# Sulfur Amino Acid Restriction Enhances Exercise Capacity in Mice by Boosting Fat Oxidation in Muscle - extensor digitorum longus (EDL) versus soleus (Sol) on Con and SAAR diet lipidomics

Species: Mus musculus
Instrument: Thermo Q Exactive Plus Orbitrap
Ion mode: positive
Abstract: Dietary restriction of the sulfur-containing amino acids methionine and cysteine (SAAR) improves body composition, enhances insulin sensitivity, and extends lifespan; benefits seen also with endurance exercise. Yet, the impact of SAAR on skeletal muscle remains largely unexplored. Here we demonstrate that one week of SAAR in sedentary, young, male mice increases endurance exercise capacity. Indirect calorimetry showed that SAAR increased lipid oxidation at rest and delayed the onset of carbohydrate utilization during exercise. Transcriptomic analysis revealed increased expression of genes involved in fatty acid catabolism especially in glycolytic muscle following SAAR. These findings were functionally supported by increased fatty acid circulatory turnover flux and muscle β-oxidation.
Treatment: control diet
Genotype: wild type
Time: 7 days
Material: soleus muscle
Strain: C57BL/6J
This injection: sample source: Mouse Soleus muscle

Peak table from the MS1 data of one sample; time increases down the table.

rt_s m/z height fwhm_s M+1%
557 337.273 3.4e6 10 22
557 259.242 1.6e6 14 22
557 269.247 1.4e6 10 19
557 697.645 1.1e6 10 42
557 363.206 7.0e5 10 -
557 740.551 6.9e5 20 40
557 634.407 5.3e5 17 38
557 580.361 4.0e5 14 41
557 626.483 4.0e5 8 -
558 375.323 3.2e6 8 20
558 377.265 2.2e6 10 21
558 452.446 1.7e6 8 28
558 370.367 1.3e6 10 27
558 398.399 9.7e5 8 27
558 379.284 6.4e5 11 -
558 790.509 4.4e5 10 41
558 403.284 4.2e5 13 -
558 426.430 4.1e5 10 -
558 554.477 3.9e5 110 -
558 502.316 3.8e5 8 -
558 311.200 3.6e5 8 -
559 299.200 2.8e6 10 23
559 300.289 2.1e6 8 17
559 295.263 9.9e5 37 19
559 253.195 7.1e5 22 -
559 674.438 6.2e5 11 -
559 747.533 4.6e5 10 80
559 712.454 4.5e5 10 46
559 876.661 4.4e5 10 51
559 304.263 4.1e5 8 -
559 485.289 4.0e5 10 -
559 584.394 3.5e5 7 -
559 636.423 3.4e5 8 -
561 739.595 2.4e6 15 41
561 550.387 1.8e6 8 29
561 365.341 8.7e5 14 23
561 504.306 5.8e5 10 -
561 425.398 5.1e5 8 -
561 347.330 4.8e5 11 -
561 775.666 3.6e5 10 -
562 452.394 2.5e6 11 23
562 405.333 1.8e6 10 22
562 696.525 9.2e5 21 38
562 816.718 5.2e5 8 50
562 725.520 4.8e5 10 87
562 277.252 4.7e5 64 -
562 457.350 3.6e5 11 -
562 311.256 3.6e5 20 -
564 510.488 2.0e6 11 34
564 440.409 1.7e6 15 30
564 253.252 1.3e6 11 19
564 496.472 1.3e6 14 32
564 522.488 1.0e6 14 29
564 445.365 6.2e5 17 28
564 417.284 5.5e5 11 -
564 405.372 5.4e5 14 28
564 257.190 4.9e5 20 -
564 582.457 4.6e5 8 -
564 832.635 4.5e5 10 -
565 341.305 1.4e6 11 22
565 524.503 6.9e5 14 39
565 277.213 6.9e5 8 -
565 703.507 5.1e5 10 82
566 720.468 1.8e6 10 38
566 465.274 1.2e6 10 26
566 608.356 1.0e6 14 30
566 370.331 4.2e5 8 -
566 435.383 3.9e5 20 -
566 518.369 3.8e5 11 -
566 618.376 3.6e5 8 -
568 592.361 4.1e5 11 -
568 552.499 3.9e5 21 35
568 610.371 3.7e5 13 -
569 283.205 2.4e6 11 22
569 652.499 1.0e6 20 33
569 347.258 9.6e5 11 21
569 681.494 5.7e5 10 76
569 788.609 5.3e5 10 44
569 437.398 3.9e5 28 -
569 495.441 3.6e5 17 -
571 870.548 1.9e6 32 46
571 654.332 1.7e6 10 37
571 637.305 1.6e6 10 39
571 679.418 1.4e6 10 43
571 315.252 1.2e6 8 -
571 307.203 1.0e6 13 21
571 595.376 1.0e6 8 43
571 475.376 7.4e5 11 -
571 347.294 5.4e5 122 -
571 337.234 5.2e5 10 -
571 331.164 5.1e5 10 -
571 325.156 4.4e5 10 -
571 632.392 4.4e5 13 40
571 493.425 4.3e5 15 -
571 888.523 4.1e5 66 -
571 725.424 3.7e5 10 -
572 376.318 2.7e6 8 25
572 267.210 2.4e6 11 23
572 354.336 1.9e6 10 24
572 336.326 1.7e6 10 24
572 408.368 1.5e6 11 -
572 391.341 9.3e5 10 19
572 892.531 8.5e5 8 52
572 413.323 8.1e5 10 -
572 852.538 7.9e5 29 54
572 806.505 7.0e5 13 49
572 930.570 6.7e5 49 49
572 278.245 6.3e5 7 -
572 659.481 6.2e5 10 73
572 349.271 5.5e5 13 -
572 345.180 4.7e5 13 -
572 423.214 4.6e5 33 -
572 319.299 4.2e5 11 -
572 659.287 4.2e5 8 -
572 538.431 4.2e5 10 -
572 267.151 4.0e5 11 -
573 645.389 6.1e5 8 50
573 483.272 5.5e5 29 -
573 453.441 3.9e5 8 -
573 417.336 3.5e5 15 -
575 326.305 1.4e6 10 22
575 419.349 9.4e5 10 -
575 367.357 6.6e5 11 -
575 348.287 6.3e5 7 -
575 678.470 5.1e5 11 49
575 554.463 4.2e5 8 -
575 295.205 3.6e5 14 -
576 317.247 2.0e6 11 21
576 481.425 1.1e6 18 29
576 637.468 6.5e5 10 54
576 744.583 6.2e5 8 37
576 700.441 4.9e5 8 -
576 446.347 4.7e5 15 -
576 580.530 4.6e5 24 43
576 335.221 3.5e5 22 -
578 498.452 1.3e6 18 31
578 503.407 1.0e6 18 31
578 608.473 1.0e6 18 29
578 429.321 7.6e5 17 27
578 293.283 6.4e5 26 -
578 335.294 6.3e5 22 -
578 372.347 6.2e5 8 -
578 510.392 5.4e5 10 -
578 451.303 5.2e5 18 -
578 470.420 3.7e5 95 -
579 291.268 1.9e6 26 22
579 538.387 1.8e6 10 28
579 540.462 4.3e5 101 -
579 494.405 3.7e5 10 -
580 458.384 1.4e6 22 23
580 369.336 7.1e5 13 27
580 297.221 6.0e5 11 -
580 615.455 5.5e5 10 63
580 560.369 3.7e5 10 -
582 255.210 3.6e6 17 19
582 337.213 2.0e6 10 22
582 323.198 1.1e6 26 21
582 435.419 8.9e5 11 35
582 281.190 8.1e5 10 -
582 700.557 5.9e5 10 41
582 475.412 5.8e5 10 31
582 700.455 3.6e5 13 50
582 332.258 3.5e5 10 -
583 369.297 1.2e6 11 18
583 318.242 8.7e5 17 22
583 270.279 6.7e5 15 -
583 315.232 6.1e5 13 -
583 673.420 6.0e5 7 41
583 364.342 5.9e5 10 -
583 359.195 4.8e5 18 -
583 687.603 4.4e5 14 40
583 466.249 4.1e5 10 -
583 505.423 3.7e5 18 -
585 353.266 2.3e6 10 18
585 347.315 1.3e6 8 17
585 309.218 6.2e5 21 -
585 510.437 5.3e5 10 -
585 299.258 3.6e5 10 -
585 270.229 3.5e5 15 -
586 321.240 3.2e6 8 16
586 313.273 3.1e6 13 21
586 281.247 1.7e6 10 20
586 331.284 1.0e6 8 20
586 564.447 6.7e5 21 35
586 593.442 5.9e5 10 69
586 790.510 5.1e5 11 53
587 327.229 1.9e6 21 -
587 251.047 8.5e5 15 -
587 468.441 8.5e5 28 30
587 451.414 8.3e5 13 -
587 391.203 5.2e5 11 -
587 359.294 4.9e5 140 -
587 679.634 4.4e5 11 44
589 466.329 1.3e6 10 26
589 304.261 7.9e5 10 19
589 656.531 6.3e5 10 37
589 571.429 4.5e5 8 67
590 291.195 1.3e6 11 20
590 295.299 1.0e6 13 21
590 555.242 7.0e5 10 36
